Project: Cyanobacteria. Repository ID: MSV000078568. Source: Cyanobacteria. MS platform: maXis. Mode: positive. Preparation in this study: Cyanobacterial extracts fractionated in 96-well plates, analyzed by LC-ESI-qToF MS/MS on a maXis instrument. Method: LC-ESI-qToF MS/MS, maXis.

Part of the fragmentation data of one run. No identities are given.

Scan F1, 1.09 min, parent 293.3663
139.9197|152
142.1224|105
160.1323|999
213.0162|111
214.9837|90
223.9582|95
230.9434|90
273.2153|197
273.9232|93
274.2197|93

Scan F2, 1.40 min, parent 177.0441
97.9931|261
101.0030|999
106.9992|823
107.9926|115
116.0052|817
117.0053|158
125.0112|129
136.9993|498
146.0060|405
156.0106|114

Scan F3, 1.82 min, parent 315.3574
156.9783|272
160.1273|272
162.9729|617
179.9690|345
180.9852|350
183.1404|277
192.9865|340
240.9842|999
255.9080|277
313.2045|701

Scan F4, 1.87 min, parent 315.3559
162.9444|560
162.9738|999
179.9612|593
180.9798|856
198.9916|538
199.0281|560
207.0994|549
240.9854|878
276.9514|560
312.9653|560

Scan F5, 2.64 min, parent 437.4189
135.0788|699
162.0133|756
192.1028|785
208.0621|742
226.9573|770
227.0562|813
364.1891|728
398.2328|942
435.1344|999
435.2344|799

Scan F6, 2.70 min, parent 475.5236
189.0266|840
194.0517|729
213.1058|999
248.8970|682
257.1057|761
325.2695|809
374.4164|713
411.8744|713
438.7006|698
457.3299|698

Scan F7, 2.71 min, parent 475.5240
107.9666|967
158.9662|838
188.0680|951
325.1552|919
339.2645|838
365.1356|854
409.0494|886
415.2089|951
459.2856|983
473.1845|999

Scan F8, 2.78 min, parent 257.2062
134.9581|509
161.0934|462
194.0913|462
197.1095|547
207.9998|528
214.0401|480
214.0837|547
219.0965|999
237.1623|509
255.2185|471

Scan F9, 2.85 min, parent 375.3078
136.0708|779
211.0639|714
257.0685|753
276.1444|714
329.7210|727
331.7364|779
337.1395|844
353.1505|714
373.1160|766
373.2678|999

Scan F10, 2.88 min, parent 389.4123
149.0241|999
201.9783|372
215.9862|386
241.1593|379
296.0781|437
307.0349|401
309.9757|379
325.1673|379
352.1497|430
371.2260|386

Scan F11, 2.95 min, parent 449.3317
134.0615|104
135.0432|131
166.0848|254
248.0916|163
250.1552|119
278.1341|165
414.1749|129
421.1543|108
447.2177|133
447.2934|999

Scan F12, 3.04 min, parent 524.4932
309.1175|271
394.1739|250
408.1904|310
409.1924|778
418.2122|232
436.2249|346
478.2140|232
492.2469|999
493.2494|557
522.2640|243

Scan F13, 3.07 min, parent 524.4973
348.1681|192
365.1838|271
380.1905|220
391.1679|168
408.1838|183
410.1851|195
466.2207|165
492.2423|999
493.2512|187
522.2609|197

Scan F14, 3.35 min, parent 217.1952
125.9743|723
143.0527|710
158.0467|776
159.1216|684
175.0884|605
184.0859|697
186.9562|684
195.0063|999
196.9541|631
197.1236|591

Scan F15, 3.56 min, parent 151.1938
91.0546|217
120.0802|469
122.0951|247
132.0018|262
132.0809|227
134.0948|520
135.1043|999
135.9688|197
136.1045|202
149.0303|252

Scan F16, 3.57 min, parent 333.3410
102.0570|303
149.0960|273
158.9543|357
185.1335|268
210.9342|327
257.1862|351
267.1211|285
315.1888|999
316.2041|357
331.2074|488

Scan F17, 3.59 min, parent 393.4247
149.0263|713
256.0427|765
276.0788|662
283.1617|674
288.1451|674
311.2191|856
333.6894|713
357.1921|999
357.2252|662
371.6555|674

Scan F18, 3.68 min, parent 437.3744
134.0688|687
216.9291|905
236.9486|796
238.0493|718
278.0629|999
321.1442|734
351.2177|671
396.6648|687
413.6600|780
420.8615|656

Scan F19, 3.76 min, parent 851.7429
151.1130|130
372.1840|77
437.1902|999
437.2417|79
438.1937|263
439.1893|99
439.6695|79
585.3310|80
741.7776|90
847.4839|97

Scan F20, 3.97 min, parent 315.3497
181.0882|464
189.0124|428
217.0651|482
219.8735|410
229.1655|410
232.9792|428
237.1497|410
239.0095|508
258.2782|437
313.2083|999

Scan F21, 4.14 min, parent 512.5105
220.9273|593
239.1632|662
298.1211|546
302.9222|535
330.1764|581
354.2022|581
370.2375|651
376.2167|813
388.8963|627
468.2843|999

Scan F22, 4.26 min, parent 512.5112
140.1233|816
173.0876|788
223.1219|760
265.1403|830
300.1482|689
347.2571|717
354.1987|999
376.2209|872
481.1784|717
497.1381|717

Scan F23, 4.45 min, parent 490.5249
164.1061|999
165.1080|162
190.0812|93
332.2250|87
346.2346|199
360.2167|350
374.2333|628
375.2362|314
473.3007|85
474.2985|87

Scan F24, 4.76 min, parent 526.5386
135.0024|559
165.0794|583
187.0954|511
220.0781|547
356.2053|511
390.2345|702
395.3028|583
403.1060|511
524.2247|737
524.3145|999

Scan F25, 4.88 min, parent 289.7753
47.0437|225
121.0644|999
185.1360|213
240.0700|217
240.1008|466
241.0976|272
255.0919|257
258.1111|474
272.1508|217
281.1552|632

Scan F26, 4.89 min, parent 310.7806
121.0639|713
201.0941|193
205.7563|206
207.0985|463
240.0963|241
258.1131|514
276.1276|244
281.1550|999
290.1608|707
296.1331|267

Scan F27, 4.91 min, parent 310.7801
117.0753|199
121.0652|744
172.0624|196
237.0919|205
240.1040|409
258.1126|999
277.1267|225
281.1534|688
283.0144|205
290.1578|537

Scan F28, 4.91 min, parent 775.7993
374.2313|71
516.4145|51
523.3159|999
523.8191|574
524.3157|241
524.8165|73
525.3132|72
525.8234|79
526.3234|96
549.3140|60

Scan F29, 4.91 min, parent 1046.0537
346.2315|29
505.2536|40
526.3239|80
527.3243|53
542.2985|999
542.3954|30
543.3018|355
544.2969|190
545.3388|70
548.3031|47

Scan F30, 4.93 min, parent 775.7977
432.7567|37
433.2576|88
458.1976|37
523.3160|999
523.4050|55
523.8174|545
524.3217|203
524.6210|42
524.8198|146
526.3229|52

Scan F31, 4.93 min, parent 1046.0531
270.9783|44
374.2379|31
526.3207|116
527.3234|36
542.2973|999
542.3904|46
543.3011|334
544.2993|131
545.3024|75
545.3701|31

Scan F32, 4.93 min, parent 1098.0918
526.3227|999
527.3292|434
528.3271|59
529.3207|77
592.2786|59
594.2316|110
594.3125|247
595.2452|99
595.3176|82
597.2897|68

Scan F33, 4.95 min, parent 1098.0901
523.8190|43
526.3250|999
527.3263|317
542.2844|42
548.3022|90
589.2935|63
590.2957|47
594.3145|352
595.2295|54
595.3156|112

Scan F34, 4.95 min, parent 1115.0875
526.3243|999
527.3246|280
528.3213|131
542.2995|106
542.7921|105
548.3120|148
549.3195|82
611.3038|170
612.3031|123
817.4425|82

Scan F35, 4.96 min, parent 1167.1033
164.9183|69
465.2986|63
526.3243|999
527.3238|172
528.3350|128
627.2920|73
662.3091|204
663.3113|125
738.2351|65
1092.1202|90

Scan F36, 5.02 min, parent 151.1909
77.8975|134
105.0668|145
112.9530|142
120.0867|140
121.0829|251
132.0047|148
134.0932|190
135.1026|999
136.1074|338
149.0221|385

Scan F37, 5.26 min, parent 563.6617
172.7859|56
194.8743|61
281.1635|51
293.2080|999
294.2111|300
295.1914|60
295.2133|131
453.8297|56
489.9724|55
536.9734|52

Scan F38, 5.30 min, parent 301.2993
142.0057|734
157.1032|874
194.0579|890
211.1505|780
227.1257|796
239.1393|765
241.1434|921
249.0641|999
263.1326|812
283.1978|796

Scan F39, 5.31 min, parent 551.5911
263.1309|40
279.1917|999
280.1953|236
281.1426|61
281.1983|96
293.2072|305
294.2106|77
295.1575|51
313.1683|66
314.1776|43

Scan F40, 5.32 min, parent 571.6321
131.0879|58
219.1375|61
228.0953|60
301.1741|999
302.1785|218
304.0141|60
308.7013|60
316.1920|100
357.1472|70
569.3244|136

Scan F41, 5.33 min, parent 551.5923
263.1302|45
279.1934|999
280.1958|235
281.1399|35
293.2080|340
294.2128|106
295.1592|49
295.2161|32
313.1672|47
331.1741|31

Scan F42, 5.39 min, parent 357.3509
97.0625|79
193.9611|73
195.0654|76
279.1919|999
280.1950|151
293.2132|70
300.1403|77
313.1664|114
333.1658|70
340.2042|76

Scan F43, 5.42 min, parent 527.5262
127.1165|215
186.0852|645
223.1279|524
228.9170|228
323.1794|246
396.2131|390
414.2219|999
415.2265|296
477.0968|278
489.4657|260

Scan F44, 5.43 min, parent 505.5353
149.0829|115
162.0925|67
164.1067|999
165.1095|216
190.0831|92
346.2376|523
374.2316|778
375.2321|261
376.2361|136
465.7145|59

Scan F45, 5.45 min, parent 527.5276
164.1069|202
179.1436|248
186.0890|320
223.1298|622
224.0399|140
224.1349|334
260.9662|143
396.2138|662
414.2245|999
415.2320|334

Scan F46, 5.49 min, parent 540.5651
381.2949|291
390.2332|457
430.2458|400
457.8988|274
480.4771|280
481.1774|303
481.4873|280
498.4998|999
507.2175|314
507.4927|588

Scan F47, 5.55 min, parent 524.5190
164.1078|167
186.0881|717
187.0925|97
223.1285|999
224.1327|115
232.0934|80
396.2129|509
414.2254|825
415.2270|160
427.2649|68

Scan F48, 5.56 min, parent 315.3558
121.0632|120
164.1098|114
172.0695|88
272.1410|177
273.1439|80
281.1442|626
281.2026|80
284.1463|98
290.1497|999
292.1473|92

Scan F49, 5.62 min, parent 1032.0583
223.1307|133
396.2136|179
397.2153|118
414.2236|659
415.2293|206
416.2308|59
527.3087|999
528.3096|373
529.3105|54
654.2865|55

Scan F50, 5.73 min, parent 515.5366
135.0832|282
164.1077|999
203.0500|265
287.1376|299
335.2554|277
388.2485|993
391.1779|305
450.1671|277
494.7672|277
501.3290|525

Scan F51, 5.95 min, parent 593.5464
128.1091|584
152.0370|542
166.0888|617
194.9993|882
248.0917|999
249.0916|956
250.2139|542
279.1302|542
558.3239|691
591.3557|765

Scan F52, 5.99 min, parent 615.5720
202.0765|293
239.2128|362
270.9872|293
315.1204|253
352.9254|270
394.8813|258
494.2597|287
597.3046|999
597.3663|264
598.3032|321

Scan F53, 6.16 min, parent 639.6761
147.0838|420
178.1166|485
204.0019|513
228.9617|467
289.9204|429
321.1860|513
363.2072|999
364.2151|551
505.9267|457
553.3062|616

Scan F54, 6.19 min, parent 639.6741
177.1197|982
186.0984|750
220.9292|699
226.9487|999
357.9076|733
363.2152|832
364.2173|799
365.1481|866
527.7819|783
533.1065|783

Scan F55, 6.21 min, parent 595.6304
114.0962|638
140.0729|589
174.0298|554
199.1040|578
247.1306|518
277.9324|554
507.7852|614
509.2680|999
569.1118|506
593.2769|698

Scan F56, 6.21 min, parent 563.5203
135.0438|563
138.0921|322
166.0862|999
236.0903|608
267.1284|372
315.0962|363
404.2767|377
430.2090|332
527.3074|718
528.3164|349

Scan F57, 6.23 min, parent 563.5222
135.0434|683
166.0850|999
167.0695|265
188.0651|209
236.0909|458
267.1327|255
404.2801|583
405.2822|213
527.3093|527
528.3080|196

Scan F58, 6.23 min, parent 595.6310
121.0658|666
134.0657|999
215.0858|666
216.9221|749
218.0723|666
220.9315|624
243.1172|819
377.2017|735
565.5378|708
585.7480|721

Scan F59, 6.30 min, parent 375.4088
105.0670|827
134.0584|758
220.9338|706
268.1902|810
290.9055|896
298.0238|775
304.8424|999
305.1481|792
340.1729|964
373.2613|827

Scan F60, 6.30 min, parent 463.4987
156.0742|817
171.0706|817
186.0810|908
194.0348|799
290.1459|999
328.9034|799
365.1573|890
377.2051|872
387.0322|927
460.4875|835

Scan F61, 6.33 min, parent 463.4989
177.1105|869
276.8771|817
285.1482|674
303.9083|765
323.1981|999
337.1571|999
341.4139|674
370.2079|636
378.1867|882
398.8671|661

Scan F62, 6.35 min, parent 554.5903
135.0461|183
301.0675|183
312.8594|194
331.2127|210
344.1953|249
390.2206|190
418.2631|241
467.1672|202
551.3543|408
552.3557|999

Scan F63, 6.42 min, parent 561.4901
138.0900|67
166.0850|125
248.0907|60
258.1826|65
276.1900|75
288.9224|82
388.2525|95
389.2408|58
523.2770|97
559.2550|999

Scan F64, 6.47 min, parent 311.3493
135.1155|829
143.0668|829
232.2082|791
242.1072|848
250.1506|848
251.1964|886
270.9570|829
271.2617|980
276.9503|999
309.1545|848

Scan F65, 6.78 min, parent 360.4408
105.0689|212
122.0981|75
123.1190|70
147.1196|92
185.1328|67
204.1435|76
218.1515|67
328.2637|999
329.2654|255
331.0474|74

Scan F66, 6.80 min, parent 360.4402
103.0553|37
105.0697|135
122.0959|91
148.0734|85
206.0267|38
218.1539|46
293.7397|36
328.2635|999
329.2680|222
343.2053|42

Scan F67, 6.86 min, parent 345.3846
136.0750|807
147.0786|602
153.0618|602
207.0971|833
207.1392|666
231.0520|602
287.1618|577
305.2427|641
329.2398|564
343.2217|999

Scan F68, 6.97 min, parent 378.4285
203.1411|900
223.1340|688
258.1661|852
279.1703|655
289.0866|737
304.2249|786
311.2014|720
335.2159|770
337.1603|737
342.2169|999

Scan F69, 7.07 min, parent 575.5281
105.0711|999
138.0898|830
166.0865|762
263.1575|813
344.2365|999
425.2780|830
440.1393|931
464.9174|830
508.3619|813
509.9197|830

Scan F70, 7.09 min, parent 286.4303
140.9709|277
141.0583|271
144.9890|277
145.0992|264
194.2067|264
195.9212|271
220.9355|528
253.9442|322
284.2925|290
284.3316|999

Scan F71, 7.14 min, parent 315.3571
107.9682|579
131.0849|636
239.1621|522
277.1520|545
289.2685|488
296.1169|522
313.1410|488
313.2121|999
313.2447|522
313.3206|511

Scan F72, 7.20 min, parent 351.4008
135.0827|95
163.1093|99
171.0998|144
195.1415|92
223.1320|141
273.1831|181
291.1939|999
292.1982|236
333.2439|99
349.1792|239

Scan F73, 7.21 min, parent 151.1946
80.0904|174
108.0881|180
120.0801|382
123.0788|127
132.0912|155
134.0006|140
134.0969|369
135.1030|999
136.1046|310
149.0243|136

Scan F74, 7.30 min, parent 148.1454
101.9615|196
105.9525|129
120.0777|117
120.1102|152
123.9653|161
133.9589|249
134.0960|375
135.0341|167
135.1035|999
136.1067|120

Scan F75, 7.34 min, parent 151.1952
93.0730|122
108.9869|120
117.0721|127
118.0645|142
120.0806|340
134.0938|390
135.1038|999
136.1070|215
149.0197|120
149.1181|122

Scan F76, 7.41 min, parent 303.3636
91.0547|999
107.0869|825
123.1178|608
149.1306|816
161.1339|825
173.0934|747
175.1483|834
183.1137|590
261.1885|634
301.1329|764

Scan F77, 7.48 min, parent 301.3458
95.0829|885
121.0983|721
123.1099|835
139.0427|999
151.1444|999
201.1260|868
241.9544|737
255.2126|721
258.2442|737
299.3698|934

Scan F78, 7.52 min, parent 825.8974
225.1281|309
301.1210|335
313.2786|464
497.3071|999
515.2838|316
554.3308|316
569.2838|329
570.3035|367
575.2842|419
823.5214|438

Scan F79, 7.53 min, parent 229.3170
103.0744|999
110.9827|227
111.1168|185
135.1202|341
139.1117|426
145.1262|192
153.1258|437
159.1372|338
167.0912|199
186.9580|270

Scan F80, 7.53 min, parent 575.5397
135.0421|994
164.0717|535
166.0862|653
249.0944|454
267.1557|416
285.1728|999
404.2787|983
428.2785|621
495.3672|518
539.3157|524

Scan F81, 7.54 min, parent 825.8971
109.1043|436
241.0792|472
351.2307|436
445.1539|454
497.3107|999
569.2930|736
575.2835|999
669.4139|418
740.2047|418
823.4025|563

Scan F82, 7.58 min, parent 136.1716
61.9009|301
108.0860|482
115.9711|336
120.0820|336
121.0876|999
134.0786|327

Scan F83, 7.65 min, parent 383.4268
141.9610|341
189.1554|416
220.1449|350
239.2396|325
272.1734|366
304.1954|400
345.9863|400
354.6888|408
358.8865|433
381.2353|999

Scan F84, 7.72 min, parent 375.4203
247.1660|199
248.1728|87
249.1452|999
250.1489|152
251.1617|74
288.2048|813
289.2080|150
329.2074|358
357.2364|192
358.2456|71

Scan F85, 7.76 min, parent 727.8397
248.1746|150
249.1511|105
265.1711|86
289.1758|333
329.2052|226
357.2425|168
373.2363|95
375.2505|999
376.2530|202
399.2488|96

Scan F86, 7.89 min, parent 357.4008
105.0274|527
109.1033|615
145.0976|549
189.1197|527
288.9328|856
299.1927|714
315.1615|560
315.1947|999
355.2059|527
355.2826|681

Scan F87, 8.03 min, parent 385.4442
189.1549|441
231.1355|500
239.1959|558
321.1678|509
325.2130|421
330.3205|402
343.1393|450
343.1980|999
383.2677|421
383.3038|705

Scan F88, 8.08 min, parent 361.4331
90.9718|542
111.0822|542
149.0302|951
226.9490|999
253.2211|614
267.1379|638
271.1656|554
310.1297|602
341.3019|554
359.2373|626

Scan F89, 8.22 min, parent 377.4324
248.1729|999
249.1729|118
259.1812|141
261.1847|153
280.1590|113
289.1767|571
290.1844|157
335.2185|218
360.2624|197
375.2482|180

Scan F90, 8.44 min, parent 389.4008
106.0742|63
191.0128|80
285.2389|68
287.1642|63
320.2464|84
321.2397|999
322.2378|221
323.2441|86
369.2085|66
387.2578|80

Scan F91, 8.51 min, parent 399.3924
192.8777|231
193.1901|226
205.0359|311
209.1243|236
222.0373|246
233.1206|246
280.2959|231
292.9940|226
303.8993|226
321.2394|999

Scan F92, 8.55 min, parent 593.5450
180.0968|366
431.1887|424
460.2197|536
461.2318|490
506.2195|470
507.2326|431
525.2958|372
533.2573|999
534.2582|934
562.3730|457

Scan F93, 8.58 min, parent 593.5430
166.0981|200
243.1537|169
321.2426|165
461.2297|190
481.0375|181
505.2132|209
510.2457|172
533.2516|999
534.2587|593
591.2921|172

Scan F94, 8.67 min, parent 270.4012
133.9811|681
142.1293|711
155.1419|818
158.1949|742
160.1301|742
161.1438|999
189.1592|787
203.0304|711
231.0816|666
268.1969|772

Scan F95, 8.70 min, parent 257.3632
103.0751|961
117.0917|730
127.1144|615
135.1202|519
145.1217|644
153.1246|999
163.1437|711
187.1686|903
197.1152|538
215.1995|769

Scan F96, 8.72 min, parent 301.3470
123.1219|168
189.1600|173
207.1740|209
239.2365|685
240.2390|398
257.2456|989
258.2500|999
259.2491|255
275.2571|218
276.2509|175

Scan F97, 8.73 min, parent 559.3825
154.0581|65
301.1663|62
301.2105|999
302.2164|452
303.2153|111
319.2207|102
420.9032|69
488.2518|60
492.1413|84
515.2696|65

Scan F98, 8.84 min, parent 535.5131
226.9457|228
434.2416|258
435.2505|571
447.2126|422
461.2385|410
463.2876|249
507.2713|999
508.2725|258
533.2613|316
533.3646|358

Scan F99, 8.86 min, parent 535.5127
433.2014|334
434.2485|226
435.2525|429
436.2518|111
447.2180|416
461.2287|206
463.2818|151
506.2287|155
507.2741|999
508.2752|247

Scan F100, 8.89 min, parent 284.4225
119.0846|525
135.1163|535
153.1236|504
155.1664|666
157.1229|504
195.1783|918
205.1931|535
235.8966|514
247.2380|999
248.2496|525

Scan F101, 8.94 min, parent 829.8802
301.0858|654
313.2807|533
371.1660|548
507.4062|999
519.2889|947
579.3137|526
663.3893|684
703.4418|481
812.4947|548
813.4972|564

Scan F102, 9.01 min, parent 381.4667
141.1285|785
147.1185|642
172.1094|699
187.0118|814
291.1165|714
292.8844|628
313.2121|785
342.0765|757
343.1260|999
352.3228|671

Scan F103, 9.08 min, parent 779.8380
226.9481|586
349.2365|534
373.1091|591
385.1778|999
469.2783|741
611.3769|522
612.3815|477
641.3809|505
644.3718|528
761.4840|482

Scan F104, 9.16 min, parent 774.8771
285.2423|330
469.2743|999
541.2943|332
583.3406|387
651.4214|381
653.3919|272
693.4166|696
733.4489|968
734.4562|400
761.4820|356

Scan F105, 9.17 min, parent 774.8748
285.2449|526
333.2419|291
469.2771|659
541.2983|260
561.4568|422
653.3874|692
693.4135|999
733.4511|895
734.4532|300
761.4792|489

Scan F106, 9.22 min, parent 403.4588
149.1272|190
172.0326|240
205.1194|225
264.0617|220
265.9732|250
269.8674|200
283.2604|999
343.2580|479
344.2676|195
401.1510|200

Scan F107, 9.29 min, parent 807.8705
226.9513|418
243.0879|318
301.0865|304
441.2971|286
497.3036|486
551.2842|318
567.3175|336
677.4193|313
805.5013|999
806.0742|327

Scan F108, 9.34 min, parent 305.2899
72.0143|831
149.0963|619
162.9094|577
215.1301|704
220.0015|648
238.0914|605
274.9122|633
289.2462|690
300.9894|521
303.1399|999

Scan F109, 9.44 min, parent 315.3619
129.9904|500
165.1591|535
195.1208|523
227.1015|593
236.1120|557
248.0287|465
257.1845|465
269.1104|453
313.2133|999
313.3425|488

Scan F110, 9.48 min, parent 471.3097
116.0514|428
141.1300|79
172.1150|999
244.0370|87
265.9614|95
268.0261|119
315.1549|92
397.1550|95
455.8109|111
469.2917|288

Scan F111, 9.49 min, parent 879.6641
116.0525|28
128.1422|30
172.1136|221
286.0329|39
471.1054|999
472.1068|243
473.1028|744
474.1049|102
475.1010|117
476.0995|22

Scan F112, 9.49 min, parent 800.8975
220.9402|235
313.2787|277
331.1877|194
431.1603|263
441.3000|190
497.3066|221
624.5189|999
625.5193|467
626.5308|187
675.3738|325

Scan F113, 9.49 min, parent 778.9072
113.0280|89
264.2681|173
265.2547|91
282.2787|197
300.2927|117
317.9620|98
566.5111|141
584.5253|169
602.5363|999
603.5392|148

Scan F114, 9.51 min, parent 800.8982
226.9512|217
265.9572|85
313.2666|117
497.3064|99
585.9140|83
624.5165|999
625.5178|331
626.5342|103
666.5318|87
675.3952|83

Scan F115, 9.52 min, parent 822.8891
212.2099|619
226.9544|999
265.9766|607
337.2733|547
411.2968|547
413.2641|535
521.3033|619
578.2722|761
597.2975|702
804.5126|773

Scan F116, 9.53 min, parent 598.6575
169.0842|487
227.0779|431
268.3086|422
367.2903|487
587.4280|504
587.9064|650
594.9163|471
595.3799|918
595.9102|788
596.4033|999

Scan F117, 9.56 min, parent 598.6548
177.1125|472
217.1138|563
254.2949|654
282.3153|427
377.2258|418
543.4310|463
595.3931|999
595.9208|790
596.3961|781
596.9242|427

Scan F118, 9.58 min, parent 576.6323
95.0824|595
111.1164|654
166.0846|618
336.2593|595
376.8788|630
512.3196|607
565.3855|666
565.9083|999
573.4305|607
574.9071|880
